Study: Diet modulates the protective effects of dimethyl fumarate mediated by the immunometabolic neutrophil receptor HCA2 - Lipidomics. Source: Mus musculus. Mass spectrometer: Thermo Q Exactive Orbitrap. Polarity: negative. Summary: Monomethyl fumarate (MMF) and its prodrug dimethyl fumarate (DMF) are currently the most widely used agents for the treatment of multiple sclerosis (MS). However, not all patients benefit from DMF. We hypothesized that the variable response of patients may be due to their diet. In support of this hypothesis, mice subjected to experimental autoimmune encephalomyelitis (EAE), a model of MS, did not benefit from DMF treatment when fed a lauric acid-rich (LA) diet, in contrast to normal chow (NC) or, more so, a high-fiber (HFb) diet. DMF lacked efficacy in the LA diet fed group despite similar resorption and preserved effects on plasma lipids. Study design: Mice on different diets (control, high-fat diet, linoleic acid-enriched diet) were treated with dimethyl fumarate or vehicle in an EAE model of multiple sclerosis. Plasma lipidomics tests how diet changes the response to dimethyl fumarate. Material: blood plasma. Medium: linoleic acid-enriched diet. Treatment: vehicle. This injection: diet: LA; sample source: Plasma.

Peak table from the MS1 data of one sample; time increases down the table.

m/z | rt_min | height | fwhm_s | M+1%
664.666 | 18.89 | 4.0e4 | 10 | -
505.502 | 18.92 | 2.0e5 | 10 | 39
573.490 | 18.92 | 5.4e4 | 10 | -
738.703 | 18.98 | 4.7e4 | 12 | 45
712.643 | 19.01 | 9.0e4 | 11 | 47
722.672 | 19.06 | 2.7e5 | 11 | 55
676.666 | 19.06 | 1.2e5 | 11 | 53
739.663 | 19.06 | 7.4e4 | 11 | 45
1040.810 | 19.10 | 1.7e5 | 14 | 56
1039.800 | 19.10 | 7.4e4 | 14 | -
902.728 | 19.10 | 6.2e4 | 26 | 55
731.604 | 19.10 | 5.2e4 | 9 | 56
1152.786 | 19.10 | 4.5e4 | 27 | -
1108.794 | 19.10 | 4.0e4 | 14 | 57
887.704 | 19.16 | 6.7e4 | 8 | 64
820.746 | 19.24 | 1.0e5 | 10 | 50
837.736 | 19.24 | 4.2e4 | 10 | 46
1042.826 | 19.27 | 1.0e5 | 24 | 66
846.762 | 19.27 | 8.8e4 | 12 | 60
918.723 | 19.27 | 4.7e4 | 27 | 69
1016.812 | 19.29 | 2.8e5 | 26 | 69
1084.799 | 19.29 | 6.6e4 | 26 | 73
966.794 | 19.33 | 1.5e5 | 12 | 65
992.811 | 19.33 | 9.0e4 | 21 | 71
724.687 | 19.33 | 5.2e4 | 12 | 55
1013.832 | 19.35 | 9.9e4 | 22 | 71
768.714 | 19.35 | 6.3e4 | 13 | 47
722.708 | 19.35 | 4.7e4 | 13 | 48
1039.853 | 19.38 | 7.1e4 | 20 | 88
822.761 | 19.38 | 5.5e4 | 11 | 52
1064.878 | 19.38 | 4.9e4 | 11 | 76
1038.865 | 19.41 | 4.9e4 | 10 | -
999.727 | 19.43 | 2.9e5 | 11 | 72
968.806 | 19.48 | 5.3e4 | 24 | 57
361.164 | 19.56 | 6.6e5 | 16 | 21
1018.824 | 19.56 | 1.2e5 | 35 | 91
1086.811 | 19.56 | 4.4e4 | 35 | 51
582.882 | 19.56 | 4.3e4 | 21 | -
452.924 | 19.60 | 4.9e5 | 18 | 8
534.927 | 19.60 | 4.8e5 | 21 | 12
466.939 | 19.60 | 1.9e5 | 18 | 9
378.154 | 19.60 | 1.4e5 | 16 | -
496.950 | 19.60 | 8.2e4 | 25 | -
442.895 | 19.60 | 6.6e4 | 18 | -
994.821 | 19.60 | 4.3e4 | 31 | -
602.915 | 19.64 | 6.6e5 | 22 | 11
670.904 | 19.64 | 4.7e5 | 25 | 12
738.892 | 19.64 | 3.7e5 | 54 | -
578.871 | 19.64 | 3.4e5 | 22 | 10
646.859 | 19.64 | 2.9e5 | 76 | 12
510.883 | 19.64 | 2.6e5 | 21 | 8
316.948 | 19.64 | 2.4e5 | 18 | -
384.936 | 19.64 | 2.2e5 | 18 | 9
605.890 | 19.64 | 1.5e5 | 25 | 13
537.902 | 19.64 | 1.5e5 | 25 | -
616.931 | 19.64 | 1.3e5 | 21 | -
630.888 | 19.64 | 1.2e5 | 22 | -
660.875 | 19.64 | 1.2e5 | 25 | -
592.886 | 19.64 | 1.1e5 | 22 | -
698.875 | 19.64 | 1.0e5 | 74 | 16
633.115 | 19.64 | 9.8e4 | 25 | -
701.103 | 19.64 | 9.4e4 | 22 | -
684.919 | 19.64 | 9.3e4 | 25 | 15
524.898 | 19.64 | 8.8e4 | 21 | -
548.943 | 19.64 | 8.5e4 | 21 | -
562.900 | 19.64 | 7.3e4 | 22 | -
712.892 | 19.64 | 6.7e4 | 49 | -
619.906 | 19.64 | 6.6e4 | 52 | -
469.914 | 19.64 | 6.1e4 | 22 | -
646.942 | 19.64 | 6.1e4 | 51 | -
604.873 | 19.64 | 5.9e4 | 18 | -
398.952 | 19.64 | 5.8e4 | 18 | -
578.954 | 19.64 | 5.4e4 | 22 | -
558.889 | 19.64 | 4.9e4 | 18 | -
672.861 | 19.64 | 4.2e4 | 22 | -
594.883 | 19.64 | 4.1e4 | 22 | -
536.885 | 19.64 | 4.1e4 | 18 | -
724.876 | 19.69 | 7.5e5 | 51 | 12
792.864 | 19.69 | 5.2e5 | 52 | -
860.851 | 19.69 | 3.7e5 | 51 | 15
806.879 | 19.69 | 3.0e5 | 54 | 13
714.847 | 19.69 | 2.5e5 | 51 | 13
874.867 | 19.69 | 2.3e5 | 51 | 16
996.827 | 19.69 | 1.9e5 | 52 | -
782.835 | 19.69 | 1.9e5 | 51 | -
673.878 | 19.69 | 1.3e5 | 49 | 21
850.823 | 19.69 | 1.2e5 | 101 | 20
1064.815 | 19.69 | 1.2e5 | 54 | -
728.862 | 19.69 | 1.2e5 | 75 | -
796.850 | 19.69 | 1.0e5 | 75 | -
700.915 | 19.69 | 1.0e5 | 101 | 23
766.863 | 19.69 | 8.6e4 | 54 | 27
752.906 | 19.69 | 8.5e4 | 51 | -
932.827 | 19.69 | 8.1e4 | 58 | 23
768.903 | 19.69 | 7.8e4 | 90 | -
864.839 | 19.69 | 7.8e4 | 72 | -
820.895 | 19.69 | 7.5e4 | 54 | 21
1132.802 | 19.69 | 7.2e4 | 52 | 24
784.832 | 19.69 | 6.6e4 | 49 | -
809.854 | 19.69 | 6.5e4 | 109 | 41
